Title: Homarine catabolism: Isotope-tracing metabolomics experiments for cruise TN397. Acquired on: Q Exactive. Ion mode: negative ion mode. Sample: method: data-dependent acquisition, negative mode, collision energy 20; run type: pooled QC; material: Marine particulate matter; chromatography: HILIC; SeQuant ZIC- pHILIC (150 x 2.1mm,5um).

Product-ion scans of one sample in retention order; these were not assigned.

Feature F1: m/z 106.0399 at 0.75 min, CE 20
64.018 / 0.136; 65.013 / 0.183; 79.029 / 0.009; 106.040 / 1.000

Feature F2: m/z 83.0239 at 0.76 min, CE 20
65.013 / 0.013; 68.000 / 0.013; 83.024 / 1.000

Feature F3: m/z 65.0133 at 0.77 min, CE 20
64.005 / 0.051; 65.013 / 1.000

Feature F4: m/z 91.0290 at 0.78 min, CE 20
50.002 / 0.389; 59.013 / 0.023; 59.966 / 0.048; 64.006 / 0.023; 64.018 / 0.062; 65.013 / 0.016; 70.047 / 0.015; 74.990 / 0.515; 75.066 / 0.015; 91.029 / 1.000

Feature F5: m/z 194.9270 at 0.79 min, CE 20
96.959 / 1.000

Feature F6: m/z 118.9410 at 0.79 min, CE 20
92.024 / 0.006; 95.951 / 0.286; 118.941 / 1.000

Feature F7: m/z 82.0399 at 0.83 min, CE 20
59.016 / 0.027; 64.018 / 0.048; 65.997 / 0.051; 66.009 / 0.169; 82.040 / 1.000

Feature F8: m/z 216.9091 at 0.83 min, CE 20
96.959 / 1.000; 136.939 / 0.047; 216.909 / 0.037

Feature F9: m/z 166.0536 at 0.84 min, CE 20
79.956 / 0.297; 80.964 / 0.027; 146.970 / 0.005; 166.054 / 1.000

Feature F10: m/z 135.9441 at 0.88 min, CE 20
51.015 / 0.015; 64.011 / 0.015; 95.024 / 0.020; 96.032 / 0.017; 109.941 / 1.000; 118.040 / 0.017; 135.944 / 0.475

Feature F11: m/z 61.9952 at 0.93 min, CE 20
61.987 / 1.000; 61.995 / 0.165

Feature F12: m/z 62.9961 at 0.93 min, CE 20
60.992 / 0.005; 62.996 / 1.000

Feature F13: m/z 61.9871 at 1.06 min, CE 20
61.987 / 1.000; 61.995 / 0.172

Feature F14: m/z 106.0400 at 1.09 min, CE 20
64.018 / 0.136; 65.013 / 0.147; 79.029 / 0.008; 106.040 / 1.000

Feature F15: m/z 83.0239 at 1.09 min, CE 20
51.907 / 0.008; 65.013 / 0.010; 65.066 / 0.009; 68.001 / 0.012; 83.024 / 1.000

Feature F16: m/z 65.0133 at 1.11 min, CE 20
64.006 / 0.045; 65.013 / 1.000

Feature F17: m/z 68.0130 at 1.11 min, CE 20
50.002 / 0.763; 62.977 / 0.015; 63.611 / 0.016; 65.716 / 0.019; 65.997 / 0.027; 68.013 / 1.000

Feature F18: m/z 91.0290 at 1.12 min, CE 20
50.002 / 0.434; 59.013 / 0.015; 59.966 / 0.031; 64.006 / 0.014; 64.018 / 0.055; 65.013 / 0.019; 74.990 / 0.298; 75.961 / 0.016; 91.029 / 1.000

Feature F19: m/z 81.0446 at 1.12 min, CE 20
64.018 / 0.075; 65.013 / 0.177; 68.967 / 0.028; 81.045 / 1.000

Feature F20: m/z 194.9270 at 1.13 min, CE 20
96.959 / 1.000; 194.927 / 0.012

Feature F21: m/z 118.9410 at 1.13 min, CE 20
65.013 / 0.006; 78.976 / 0.005; 92.013 / 0.009; 95.951 / 0.276; 118.941 / 1.000

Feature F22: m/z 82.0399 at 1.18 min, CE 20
65.997 / 0.061; 66.009 / 0.164; 82.040 / 1.000

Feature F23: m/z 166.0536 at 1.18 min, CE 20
79.956 / 0.320; 80.964 / 0.028; 166.054 / 1.000

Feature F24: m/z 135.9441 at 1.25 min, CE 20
67.029 / 0.018; 96.032 / 0.014; 109.941 / 1.000; 118.040 / 0.015; 135.944 / 0.464

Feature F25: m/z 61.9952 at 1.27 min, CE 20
61.987 / 1.000; 61.995 / 0.168

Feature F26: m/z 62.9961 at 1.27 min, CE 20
62.996 / 1.000

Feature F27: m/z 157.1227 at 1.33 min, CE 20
65.013 / 0.019; 89.013 / 0.008; 91.029 / 0.008; 92.049 / 0.007; 93.053 / 0.054; 115.029 / 0.014; 130.040 / 0.058; 157.123 / 1.000

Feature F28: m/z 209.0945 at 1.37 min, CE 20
62.916 / 0.014; 78.958 / 0.999; 113.840 / 0.012; 114.034 / 0.013; 153.031 / 0.945; 192.172 / 0.014; 209.094 / 1.000

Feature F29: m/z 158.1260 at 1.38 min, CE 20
92.049 / 0.021; 131.035 / 0.010; 158.126 / 1.000

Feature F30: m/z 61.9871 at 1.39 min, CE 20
61.987 / 1.000; 61.995 / 0.167
